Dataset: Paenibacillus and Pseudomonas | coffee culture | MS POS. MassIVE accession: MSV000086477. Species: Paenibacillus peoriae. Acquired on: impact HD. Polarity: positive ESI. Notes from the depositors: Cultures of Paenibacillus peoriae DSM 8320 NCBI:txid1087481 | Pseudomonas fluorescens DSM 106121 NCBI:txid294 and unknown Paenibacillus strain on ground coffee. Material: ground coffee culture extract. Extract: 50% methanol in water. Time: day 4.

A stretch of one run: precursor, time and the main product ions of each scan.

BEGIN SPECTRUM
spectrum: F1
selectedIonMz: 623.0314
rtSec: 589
289.9244 <4>
291.9196 <4>
331.9377 <8>
351.9476 <7>
353.9422 <5>
393.9594 <20>
413.9659 <15>
415.9638 <12>
455.9800 <17>
457.9763 <5>
475.9879 <21>
477.9823 <34>
478.9879 <4>
540.0031 <96>
541.0084 <9>
558.0156 <33>
559.0222 <5>
623.0322 <100>
END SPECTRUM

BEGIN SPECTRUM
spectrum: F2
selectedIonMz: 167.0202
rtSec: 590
95.0016 <60>
97.9464 <32>
107.9318 <75>
110.0141 <30>
111.0127 <70>
113.9218 <61>
117.8976 <39>
121.0360 <33>
122.0424 <35>
123.9726 <100>
125.0323 <31>
137.0329 <49>
142.9240 <42>
146.9331 <29>
148.0392 <65>
149.0452 <47>
150.0537 <68>
153.0079 <93>
END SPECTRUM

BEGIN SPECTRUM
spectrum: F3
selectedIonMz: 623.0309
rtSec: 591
289.9242 <5>
291.9200 <4>
331.9383 <10>
351.9458 <7>
393.9598 <17>
395.9548 <4>
413.9668 <11>
415.9622 <12>
455.9814 <18>
457.9771 <6>
475.9874 <18>
477.9843 <31>
540.0026 <90>
541.0049 <9>
558.0142 <26>
623.0320 <100>
END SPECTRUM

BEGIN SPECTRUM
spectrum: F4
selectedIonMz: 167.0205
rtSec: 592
94.0197 <81>
95.0039 <48>
107.9305 <50>
108.0102 <50>
110.0277 <44>
111.0130 <93>
115.9876 <51>
120.0379 <67>
123.9766 <100>
124.0355 <49>
124.9961 <90>
131.9361 <42>
137.0184 <44>
139.9647 <49>
148.0381 <83>
149.0423 <50>
149.0728 <60>
153.0062 <48>
END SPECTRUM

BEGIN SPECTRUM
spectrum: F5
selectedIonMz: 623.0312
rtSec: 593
289.9254 <4>
331.9387 <8>
351.9447 <5>
393.9597 <16>
413.9657 <9>
415.9622 <11>
455.9810 <14>
457.9739 <4>
475.9873 <19>
477.9846 <31>
540.0023 <86>
541.0070 <8>
558.0146 <31>
623.0320 <100>
END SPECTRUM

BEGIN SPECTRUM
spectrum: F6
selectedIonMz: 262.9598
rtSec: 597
90.9000 <9>
98.9301 <100>
99.9327 <13>
100.9338 <9>
102.9237 <23>
104.9193 <7>
116.9444 <54>
120.9371 <11>
128.9247 <9>
132.9199 <7>
134.9586 <33>
160.9551 <19>
164.9514 <10>
178.9415 <10>
194.0561 <7>
195.0596 <34>
198.9391 <26>
216.9552 <11>
END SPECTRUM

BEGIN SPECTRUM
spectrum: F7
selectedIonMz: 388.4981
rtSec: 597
134.9611 <11>
138.0294 <6>
148.9929 <7>
190.9964 <6>
193.0154 <6>
194.0494 <7>
195.0584 <100>
196.0647 <9>
216.9195 <6>
222.9414 <18>
232.9476 <7>
248.9234 <12>
264.8848 <8>
272.9720 <6>
282.9016 <9>
292.9694 <6>
304.9562 <8>
329.0610 <6>
END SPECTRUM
